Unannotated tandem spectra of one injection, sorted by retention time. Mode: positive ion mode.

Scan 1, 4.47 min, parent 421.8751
mz | I(rel)
----- | -----
110.0751 | 1.00
120.0850 | 0.54
136.0802 | 0.77
156.0806 | 0.33
168.1045 | 0.29
174.0965 | 0.21
198.1404 | 0.22
225.1023 | 0.22
235.1251 | 0.33
237.1287 | 0.51
238.1350 | 0.26
295.1742 | 0.25
382.1550 | 0.26
420.2618 | 0.28

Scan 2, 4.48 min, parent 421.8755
mz | I(rel)
----- | -----
110.0755 | 1.00
120.0857 | 0.38
136.0802 | 0.63
156.0804 | 0.41
174.0966 | 0.30
198.1417 | 0.46
200.1303 | 0.26
207.1302 | 0.26
235.1264 | 0.30
237.1303 | 0.27
255.1631 | 0.28
257.1496 | 0.27
295.1759 | 0.36
420.2638 | 0.27

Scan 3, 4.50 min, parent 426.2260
mz | I(rel)
----- | -----
127.0430 | 0.13
136.0800 | 0.12
155.0847 | 0.11
180.1083 | 0.14
188.0800 | 0.12
210.1168 | 0.40
218.1000 | 0.13
240.0654 | 0.10
303.1714 | 0.12
314.2328 | 0.10
331.2256 | 0.11
409.2366 | 0.10
419.2329 | 0.10
426.2276 | 1.00

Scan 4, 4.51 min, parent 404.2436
mz | I(rel)
----- | -----
124.0796 | 0.77
133.0925 | 0.71
155.0755 | 0.69
173.1299 | 0.84
177.1155 | 0.94
209.1026 | 0.79
218.1044 | 1.00
223.0586 | 0.76
227.1111 | 0.77
240.1201 | 0.77
255.1240 | 0.79
259.0602 | 0.71
262.1343 | 0.69
303.1236 | 0.72

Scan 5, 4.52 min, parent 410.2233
mz | I(rel)
----- | -----
120.0853 | 1.00
136.0802 | 0.24
138.0360 | 0.22
147.0441 | 0.41
155.0712 | 0.21
204.0753 | 0.24
206.1079 | 0.45
249.0511 | 0.22
251.1284 | 0.43
268.0894 | 0.22
279.1779 | 0.35
337.0976 | 0.24
392.1654 | 0.37
408.2225 | 0.29

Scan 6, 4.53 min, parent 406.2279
mz | I(rel)
----- | -----
120.0854 | 0.21
136.0784 | 0.09
161.0713 | 0.08
166.0968 | 0.12
173.1351 | 0.15
177.1187 | 0.11
206.1041 | 0.08
226.1216 | 0.10
237.0810 | 0.10
247.1606 | 0.09
403.2206 | 0.10
403.7405 | 0.09
404.2304 | 0.17
406.2281 | 1.00

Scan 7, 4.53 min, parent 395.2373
mz | I(rel)
----- | -----
118.0684 | 0.13
120.0858 | 0.07
130.0670 | 0.07
131.0776 | 0.09
133.0907 | 0.09
164.0748 | 0.14
177.1171 | 0.07
190.0912 | 0.73
196.1147 | 0.06
272.1349 | 1.00
273.1369 | 0.26
351.1790 | 0.69
351.2297 | 0.07
352.1825 | 0.09

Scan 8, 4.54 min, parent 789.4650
mz | I(rel)
----- | -----
130.0743 | 0.03
185.1275 | 0.03
187.0917 | 0.04
196.1011 | 0.04
214.1651 | 0.03
230.1139 | 0.03
473.2601 | 0.03
503.2426 | 0.04
519.3510 | 0.03
564.3135 | 0.04
775.8694 | 0.03
786.4367 | 0.03
787.3195 | 0.03
789.4653 | 1.00

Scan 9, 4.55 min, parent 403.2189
mz | I(rel)
----- | -----
112.0911 | 0.48
120.0817 | 0.62
133.0906 | 0.65
159.0990 | 0.58
173.1310 | 0.73
196.0912 | 0.53
215.1363 | 0.51
262.1289 | 0.48
277.1046 | 0.73
297.1628 | 0.47
321.1253 | 0.84
327.0962 | 0.49
365.1694 | 0.54
403.2218 | 1.00

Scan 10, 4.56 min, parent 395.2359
mz | I(rel)
----- | -----
120.0868 | 0.10
126.0945 | 0.10
133.0909 | 0.12
159.0992 | 0.07
164.0758 | 0.13
166.0879 | 0.10
177.1147 | 0.08
180.1065 | 0.07
190.0933 | 0.27
212.1136 | 0.10
272.1349 | 1.00
273.1412 | 0.21
351.1815 | 0.47
352.1807 | 0.09

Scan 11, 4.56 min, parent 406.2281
mz | I(rel)
----- | -----
107.0538 | 0.32
110.0728 | 0.33
120.0870 | 0.46
150.0926 | 0.46
173.1316 | 0.30
177.1150 | 0.37
215.0664 | 0.31
249.1167 | 0.30
251.1194 | 0.34
280.1271 | 0.29
388.2302 | 0.30
401.1790 | 0.34
404.2314 | 0.31
406.2244 | 1.00

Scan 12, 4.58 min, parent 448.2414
mz | I(rel)
----- | -----
164.0778 | 0.12
171.0657 | 0.10
174.1330 | 0.11
180.1065 | 0.18
182.0879 | 0.10
189.0498 | 0.10
209.1361 | 0.10
277.0893 | 0.09
326.1481 | 0.13
375.2116 | 0.09
393.2198 | 0.14
436.2452 | 0.11
445.7492 | 0.18
448.2413 | 1.00

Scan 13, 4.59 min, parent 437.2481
mz | I(rel)
----- | -----
120.0844 | 0.73
129.1055 | 0.63
136.0803 | 0.80
156.0802 | 0.69
159.0975 | 0.84
217.1039 | 0.57
261.1370 | 0.83
306.1739 | 0.56
347.1728 | 0.70
349.1936 | 0.65
391.2064 | 1.00
419.2377 | 0.74
435.2339 | 0.70
437.2518 | 0.88

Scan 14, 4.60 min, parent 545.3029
mz | I(rel)
----- | -----
120.0838 | 0.37
135.0774 | 0.15
177.1173 | 0.23
197.1399 | 0.17
200.1105 | 0.18
215.1456 | 0.20
251.0947 | 0.21
256.1200 | 0.17
283.1539 | 0.17
349.1913 | 0.18
401.2469 | 0.16
407.1255 | 0.14
542.7924 | 0.16
545.3012 | 1.00

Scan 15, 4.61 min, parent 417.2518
mz | I(rel)
----- | -----
120.0834 | 0.24
133.0909 | 0.58
144.0824 | 0.48
159.0968 | 1.00
160.0998 | 0.33
166.0936 | 0.26
170.0658 | 0.23
171.0711 | 0.25
177.1167 | 0.43
180.1077 | 0.49
200.1510 | 0.33
227.1612 | 0.32
255.1558 | 0.35
272.1835 | 0.30

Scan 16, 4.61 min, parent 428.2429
mz | I(rel)
----- | -----
110.0760 | 0.07
120.0859 | 0.08
154.0954 | 0.08
157.1381 | 0.16
180.1110 | 0.08
185.1350 | 0.10
197.1373 | 0.08
199.1871 | 0.07
221.1819 | 0.07
233.0698 | 0.08
293.0863 | 0.09
425.7342 | 0.09
426.2257 | 0.09
428.2433 | 1.00

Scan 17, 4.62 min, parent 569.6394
mz | I(rel)
----- | -----
110.0755 | 0.26
120.0852 | 1.00
129.1082 | 0.16
136.0813 | 0.13
181.1065 | 0.19
207.1200 | 0.21
215.1436 | 0.12
230.0867 | 0.16
235.1194 | 0.12
237.1293 | 0.20
260.0944 | 0.12
289.1516 | 0.14
567.3189 | 0.25
567.8160 | 0.14

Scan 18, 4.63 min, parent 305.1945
mz | I(rel)
----- | -----
95.0902 | 0.07
108.0849 | 0.13
120.0853 | 0.24
121.0951 | 0.08
124.0778 | 0.21
138.0959 | 0.15
162.0970 | 0.13
166.0906 | 0.20
180.1069 | 1.00
180.1415 | 0.09
181.1095 | 0.16
182.1096 | 0.08
217.1737 | 0.08
245.1687 | 0.20

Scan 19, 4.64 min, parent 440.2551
mz | I(rel)
----- | -----
104.0570 | 0.26
112.0907 | 0.32
120.0849 | 1.00
122.0739 | 0.30
136.0805 | 0.28
150.0591 | 0.34
157.1391 | 0.76
215.1446 | 0.31
251.1234 | 0.53
269.1316 | 0.92
286.1592 | 0.50
299.1468 | 0.27
317.1581 | 0.36
399.2498 | 0.28

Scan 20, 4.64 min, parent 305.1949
mz | I(rel)
----- | -----
108.0853 | 0.23
110.1019 | 0.12
120.0846 | 0.20
121.0909 | 0.09
122.1008 | 0.08
124.0801 | 0.13
134.1049 | 0.12
138.0956 | 0.23
166.0895 | 0.18
173.1334 | 0.08
180.1074 | 1.00
181.1102 | 0.19
244.1291 | 0.08
245.1731 | 0.14

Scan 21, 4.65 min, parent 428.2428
mz | I(rel)
----- | -----
105.0756 | 0.21
110.0743 | 0.22
120.0847 | 0.39
157.1380 | 0.35
180.1084 | 0.33
187.1475 | 0.23
221.1385 | 0.19
223.1528 | 0.20
231.0692 | 0.23
283.1151 | 0.21
305.1513 | 0.23
357.1016 | 0.23
384.2383 | 0.20
428.2433 | 1.00

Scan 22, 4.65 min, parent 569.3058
mz | I(rel)
----- | -----
120.0852 | 0.38
133.0924 | 0.17
136.0784 | 0.10
157.1015 | 0.10
176.1494 | 0.11
207.1191 | 0.11
218.1191 | 0.11
229.1394 | 0.18
237.1287 | 0.10
255.1172 | 0.10
315.0972 | 0.12
366.1775 | 0.13
444.2370 | 0.12
567.3148 | 1.00

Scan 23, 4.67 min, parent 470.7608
mz | I(rel)
----- | -----
110.0728 | 0.06
136.0772 | 0.08
140.1099 | 0.20
162.1310 | 0.12
349.1831 | 0.07
391.2011 | 0.06
414.3503 | 0.07
432.3607 | 0.09
433.3680 | 0.11
452.7460 | 0.12
461.7550 | 0.55
462.2545 | 0.25
462.7578 | 0.12
470.7580 | 1.00

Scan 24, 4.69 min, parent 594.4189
mz | I(rel)
----- | -----
120.0838 | 0.08
133.0879 | 0.05
140.1113 | 0.07
147.1209 | 0.04
162.1320 | 0.12
180.1427 | 0.05
251.0818 | 0.04
409.1349 | 0.04
414.3525 | 0.05
558.3914 | 0.13
559.3981 | 0.05
576.4036 | 0.31
577.4141 | 0.14
594.4183 | 1.00

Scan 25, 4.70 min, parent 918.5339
mz | I(rel)
----- | -----
145.0554 | 0.03
162.1326 | 0.05
164.0743 | 0.05
228.1437 | 0.02
330.1462 | 0.03
355.1915 | 0.03
432.3668 | 0.05
506.2998 | 0.04
520.7298 | 0.03
843.9169 | 0.03
900.5235 | 0.03
901.5076 | 0.05
915.9930 | 0.03
918.5340 | 1.00

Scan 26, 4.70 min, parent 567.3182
mz | I(rel)
----- | -----
120.0846 | 0.25
129.1056 | 0.22
229.1630 | 0.26
242.1499 | 0.19
261.1437 | 0.30
352.1713 | 0.19
367.1427 | 0.18
393.2151 | 0.28
437.2348 | 0.18
504.2444 | 0.17
564.3130 | 0.26
564.8213 | 0.22
565.3063 | 0.42
567.3159 | 1.00

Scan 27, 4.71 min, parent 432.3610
mz | I(rel)
----- | -----
110.0730 | 0.14
122.0987 | 0.13
123.1199 | 0.12
147.0792 | 0.11
162.1303 | 0.27
181.1427 | 0.11
260.1451 | 0.11
328.1664 | 0.17
391.2064 | 0.12
396.3340 | 0.26
411.1461 | 0.11
414.3490 | 0.57
415.3530 | 0.31
432.3602 | 1.00

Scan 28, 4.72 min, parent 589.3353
mz | I(rel)
----- | -----
120.0846 | 0.11
133.0904 | 0.23
136.0801 | 0.09
210.1188 | 0.09
229.1621 | 0.11
255.1649 | 0.09
310.7028 | 0.19
322.7232 | 0.12
337.2236 | 0.11
437.2519 | 0.10
586.3198 | 0.24
586.8267 | 0.24
587.3300 | 0.10
589.3281 | 1.00

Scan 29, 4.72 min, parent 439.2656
mz | I(rel)
----- | -----
110.0752 | 0.60
120.0847 | 0.69
129.1050 | 0.48
133.0893 | 0.67
144.0848 | 0.73
157.1375 | 0.69
167.0742 | 0.49
209.0886 | 0.54
226.1246 | 0.48
233.1338 | 0.46
269.1371 | 0.88
287.1491 | 0.47
378.1134 | 1.00
420.1596 | 0.76

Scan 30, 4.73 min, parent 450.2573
mz | I(rel)
----- | -----
110.0725 | 0.12
120.0865 | 0.30
121.0882 | 0.12
159.0926 | 0.18
169.1023 | 0.12
186.0924 | 0.14
201.1291 | 0.12
205.0862 | 0.12
219.1546 | 0.15
237.0848 | 0.14
244.1353 | 0.13
447.7492 | 0.13
448.7353 | 0.15
450.2574 | 1.00

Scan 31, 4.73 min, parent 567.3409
mz | I(rel)
----- | -----
110.0741 | 0.54
111.0499 | 0.44
120.0853 | 1.00
129.0695 | 0.40
133.0879 | 0.54
136.0805 | 0.36
181.1125 | 0.38
209.1077 | 0.79
221.1370 | 0.51
239.1580 | 0.40
283.1532 | 0.44
312.1582 | 0.37
538.2408 | 0.49
564.8114 | 0.61

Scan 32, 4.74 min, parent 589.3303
mz | I(rel)
----- | -----
133.0891 | 0.11
159.0967 | 0.11
187.1495 | 0.13
209.1366 | 0.09
212.1124 | 0.09
255.1662 | 0.14
322.2238 | 0.13
393.2243 | 0.15
394.2261 | 0.12
437.2530 | 0.12
438.2466 | 0.10
586.3226 | 0.26
586.8256 | 0.24
589.3295 | 1.00

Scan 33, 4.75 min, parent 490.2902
mz | I(rel)
----- | -----
118.0896 | 0.17
120.0847 | 0.16
129.1065 | 0.49
141.1068 | 0.10
159.1172 | 0.23
173.1334 | 1.00
201.1297 | 0.30
205.1243 | 0.37
226.1265 | 0.21
231.1577 | 0.09
244.1361 | 0.32
261.1666 | 0.10
373.2019 | 0.14
374.1850 | 0.10

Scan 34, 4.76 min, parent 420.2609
mz | I(rel)
----- | -----
108.0857 | 0.32
120.0860 | 0.31
129.1037 | 0.20
166.0890 | 0.32
168.1066 | 0.34
194.1127 | 0.44
212.1061 | 0.20
231.1538 | 0.37
249.1646 | 1.00
250.1728 | 0.23
263.0785 | 0.20
277.1587 | 0.58
295.1730 | 0.61
420.2617 | 0.55

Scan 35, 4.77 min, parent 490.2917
mz | I(rel)
----- | -----
118.0914 | 0.22
120.0850 | 0.19
129.1067 | 0.55
159.1172 | 0.25
173.1340 | 1.00
174.1358 | 0.15
187.1133 | 0.16
201.1300 | 0.20
205.1239 | 0.41
226.1264 | 0.19
229.1619 | 0.20
233.1695 | 0.12
244.1377 | 0.41
391.2100 | 0.13

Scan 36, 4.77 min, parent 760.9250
mz | I(rel)
----- | -----
173.0946 | 0.44
173.1321 | 0.50
186.0911 | 0.23
200.1432 | 0.22
201.1288 | 1.00
202.1294 | 0.19
210.1170 | 0.21
219.1398 | 0.41
229.1272 | 0.44
270.1168 | 0.24
272.1617 | 0.31
290.1777 | 0.19
428.1801 | 0.20
716.4258 | 0.20

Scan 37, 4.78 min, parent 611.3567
mz | I(rel)
----- | -----
133.0900 | 0.81
134.0952 | 0.28
137.0631 | 0.31
173.0894 | 0.34
187.1204 | 0.31
261.1364 | 0.35
283.1843 | 0.30
345.1919 | 0.29
468.2620 | 0.33
470.2792 | 0.56
486.2746 | 0.47
608.3340 | 0.99
608.8425 | 0.75
609.3445 | 1.00

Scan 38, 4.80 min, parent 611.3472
mz | I(rel)
----- | -----
133.0887 | 0.06
217.1094 | 0.07
343.1752 | 0.08
344.1846 | 0.07
345.1929 | 0.17
349.1931 | 0.05
393.2202 | 0.05
470.2786 | 0.10
486.2736 | 0.06
608.3384 | 0.13
608.8406 | 0.14
609.3328 | 0.18
609.8348 | 0.07
611.3472 | 1.00

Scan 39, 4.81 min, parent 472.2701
mz | I(rel)
----- | -----
110.0750 | 0.16
136.0820 | 0.15
144.0809 | 0.32
167.0747 | 0.94
183.1215 | 0.19
204.1105 | 0.16
209.0893 | 0.21
256.1642 | 0.18
285.1710 | 0.15
301.1349 | 0.15
347.1812 | 0.57
469.2571 | 0.17
470.2536 | 0.17
472.2698 | 1.00

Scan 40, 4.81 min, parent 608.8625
mz | I(rel)
----- | -----
109.0683 | 0.48
133.0896 | 1.00
166.0956 | 0.42
173.0853 | 0.44
177.1147 | 0.72
217.1117 | 0.50
305.1644 | 0.41
343.1734 | 0.64
344.1868 | 0.56
345.1935 | 0.49
470.2774 | 0.75
481.2701 | 0.47
486.2743 | 0.61
586.3187 | 0.55

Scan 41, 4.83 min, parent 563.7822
mz | I(rel)
----- | -----
110.0758 | 0.46
120.0845 | 0.35
129.1063 | 0.25
136.0795 | 0.53
166.0684 | 0.44
174.1014 | 0.30
201.1279 | 0.21
215.1417 | 0.26
235.1213 | 0.56
237.1312 | 1.00
238.1349 | 0.25
265.1368 | 0.24
400.1717 | 0.43
497.2318 | 0.29

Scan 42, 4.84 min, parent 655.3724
mz | I(rel)
----- | -----
133.0891 | 0.14
155.0729 | 0.07
201.1333 | 0.07
263.1498 | 0.07
305.1707 | 0.08
349.1922 | 0.09
393.2265 | 0.10
437.2507 | 0.13
461.2423 | 0.07
481.2740 | 0.07
652.3676 | 0.21
652.8697 | 0.19
653.3552 | 0.15
655.3711 | 1.00

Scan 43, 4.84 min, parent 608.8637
mz | I(rel)
----- | -----
133.0910 | 0.34
142.0903 | 0.17
155.0726 | 0.17
177.1149 | 0.19
180.1091 | 0.25
287.1588 | 0.17
293.1957 | 0.17
305.1627 | 0.23
343.1746 | 0.19
344.1809 | 0.23
345.1889 | 1.00
470.2787 | 0.94
486.2720 | 0.68
487.2771 | 0.17

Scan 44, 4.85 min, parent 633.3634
mz | I(rel)
----- | -----
111.0502 | 0.06
133.0902 | 0.08
177.1153 | 0.05
217.1138 | 0.05
229.1663 | 0.05
261.1394 | 0.05
305.1674 | 0.04
349.1962 | 0.05
393.2256 | 0.06
437.2503 | 0.08
630.3502 | 0.20
630.8525 | 0.14
631.3595 | 0.11
633.3585 | 1.00

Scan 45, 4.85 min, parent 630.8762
mz | I(rel)
----- | -----
111.0481 | 0.52
133.0914 | 1.00
144.0832 | 0.34
155.0780 | 0.38
177.1163 | 0.67
187.1527 | 0.35
261.1390 | 0.56
287.1578 | 0.56
305.1667 | 0.42
343.1829 | 0.49
349.1942 | 0.94
393.2213 | 0.73
437.2510 | 0.76
525.3055 | 0.37

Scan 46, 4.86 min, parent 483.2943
mz | I(rel)
----- | -----
108.0896 | 0.25
130.0742 | 0.27
133.0911 | 1.00
134.0925 | 0.29
136.0822 | 0.32
166.0921 | 0.28
177.1174 | 0.98
249.1360 | 0.26
267.1058 | 0.25
318.1441 | 0.32
393.1044 | 0.26
398.1851 | 0.28
479.2748 | 0.33
481.2691 | 0.30

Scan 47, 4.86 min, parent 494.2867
mz | I(rel)
----- | -----
120.0866 | 0.11
129.1059 | 0.10
133.0919 | 0.21
137.0656 | 0.08
144.0792 | 0.11
174.1360 | 0.08
177.1181 | 0.10
285.1394 | 0.07
469.2719 | 0.08
491.2801 | 0.09
491.7769 | 0.14
492.2797 | 0.17
492.7723 | 0.09
494.2859 | 1.00

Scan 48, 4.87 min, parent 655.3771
mz | I(rel)
----- | -----
133.0909 | 0.32
136.0816 | 0.09
145.1039 | 0.10
177.1200 | 0.14
244.1402 | 0.10
256.1277 | 0.13
305.1678 | 0.11
373.1940 | 0.15
481.2798 | 0.10
630.3489 | 0.09
652.3586 | 0.27
652.8632 | 0.17
653.3660 | 0.09
655.3760 | 1.00

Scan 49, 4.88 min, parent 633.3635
mz | I(rel)
----- | -----
120.0862 | 0.04
133.0896 | 0.11
177.1192 | 0.09
261.1431 | 0.05
305.1678 | 0.05
321.1280 | 0.06
349.1982 | 0.04
393.2214 | 0.07
437.2564 | 0.07
547.3028 | 0.04
630.3543 | 0.18
630.8558 | 0.15
631.3543 | 0.12
633.3609 | 1.00

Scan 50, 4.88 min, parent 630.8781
mz | I(rel)
----- | -----
133.0896 | 1.00
157.0913 | 0.49
177.1179 | 0.68
199.1004 | 0.34
243.1288 | 0.29
243.1329 | 0.48
261.1407 | 0.46
305.1660 | 0.30
375.2161 | 0.35
393.2240 | 0.72
437.2478 | 0.33
438.2523 | 0.48
481.2785 | 0.40
525.3023 | 0.32

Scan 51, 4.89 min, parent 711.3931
mz | I(rel)
----- | -----
120.0845 | 0.39
217.1266 | 1.00
218.1264 | 0.17
233.1745 | 0.58
261.1680 | 0.49
262.1732 | 0.14
330.1925 | 0.55
348.2022 | 0.33
364.1994 | 0.16
449.2679 | 0.16
467.2855 | 0.18
477.2589 | 0.14
685.8764 | 0.13
711.3906 | 0.14

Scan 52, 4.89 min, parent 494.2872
mz | I(rel)
----- | -----
120.0845 | 0.29
129.0730 | 0.12
130.0673 | 0.13
133.0899 | 0.21
136.0821 | 0.12
137.0632 | 0.13
143.1205 | 0.18
164.0874 | 0.12
196.1037 | 0.15
207.1148 | 0.12
209.1019 | 0.11
331.0691 | 0.14
394.2331 | 0.15
494.2877 | 1.00

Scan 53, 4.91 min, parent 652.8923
mz | I(rel)
----- | -----
111.0505 | 0.31
129.1082 | 0.43
133.0917 | 1.00
155.0789 | 0.43
177.1167 | 0.47
217.1144 | 0.41
261.1403 | 0.36
287.1620 | 0.36
305.1642 | 0.53
349.1989 | 0.53
375.2171 | 0.31
393.2229 | 0.78
437.2531 | 0.46
481.2787 | 0.93

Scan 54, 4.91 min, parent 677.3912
mz | I(rel)
----- | -----
111.0610 | 0.06
120.0854 | 0.08
133.0909 | 0.11
207.1194 | 0.07
215.1503 | 0.06
349.2003 | 0.07
350.1487 | 0.15
449.2191 | 0.05
481.2756 | 0.06
525.3179 | 0.07
674.3795 | 0.11
674.8839 | 0.11
675.3774 | 0.09
677.3887 | 1.00

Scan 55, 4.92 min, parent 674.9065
mz | I(rel)
----- | -----
133.0893 | 0.78
173.0820 | 0.33
177.1171 | 0.51
189.1155 | 0.36
229.1687 | 0.35
261.1476 | 0.33
285.1424 | 0.34
305.1703 | 0.71
349.1981 | 0.54
350.1484 | 0.33
393.2234 | 0.72
481.2797 | 1.00
482.2795 | 0.38
525.2986 | 0.50

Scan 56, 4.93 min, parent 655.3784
mz | I(rel)
----- | -----
133.0928 | 0.09
155.0726 | 0.04
177.1186 | 0.05
210.1233 | 0.04
221.1464 | 0.05
261.1381 | 0.05
349.1926 | 0.05
393.2228 | 0.06
463.2715 | 0.05
481.2790 | 0.05
652.3691 | 0.20
652.8760 | 0.07
653.3705 | 0.14
655.3749 | 1.00

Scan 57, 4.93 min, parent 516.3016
mz | I(rel)
----- | -----
133.0915 | 0.18
143.1251 | 0.04
144.0816 | 0.05
166.0988 | 0.07
176.1118 | 0.05
177.1147 | 0.05
215.1501 | 0.07
387.2200 | 0.04
391.2155 | 0.05
513.2880 | 0.10
513.7972 | 0.07
514.2809 | 0.07
514.7814 | 0.05
516.2993 | 1.00

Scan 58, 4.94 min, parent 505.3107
mz | I(rel)
----- | -----
120.0863 | 0.40
124.0834 | 0.22
133.0915 | 1.00
144.0814 | 0.77
159.0998 | 0.21
166.0958 | 0.27
177.1176 | 0.36
188.1518 | 0.23
189.1311 | 0.29
213.1043 | 0.21
215.1457 | 0.23
217.1074 | 0.21
221.1453 | 0.24
263.1109 | 0.22

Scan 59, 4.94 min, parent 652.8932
mz | I(rel)
----- | -----
120.0841 | 0.26
133.0913 | 1.00
137.0628 | 0.24
155.0773 | 0.22
177.1198 | 0.42
199.1029 | 0.44
261.1409 | 0.23
287.1606 | 0.26
305.1647 | 0.35
349.2002 | 0.45
393.2221 | 0.65
437.2477 | 0.44
481.2820 | 0.57
525.3014 | 0.24

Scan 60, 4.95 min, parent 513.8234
mz | I(rel)
----- | -----
111.0789 | 0.38
120.0864 | 0.52
125.0625 | 0.43
133.0938 | 0.84
144.0829 | 0.87
155.0764 | 0.33
177.1183 | 0.68
190.0975 | 0.32
199.1100 | 0.35
207.0623 | 0.41
210.1218 | 0.32
221.1456 | 1.00
229.1654 | 0.68
329.1914 | 0.38

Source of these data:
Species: Homo sapiens
MS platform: maXis
Study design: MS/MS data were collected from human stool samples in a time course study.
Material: stool
Method: maXis instrument, MS/MS
Dataset: Human Stool Study from Human Stool
Tags: Human, Time Course, Stool
Repository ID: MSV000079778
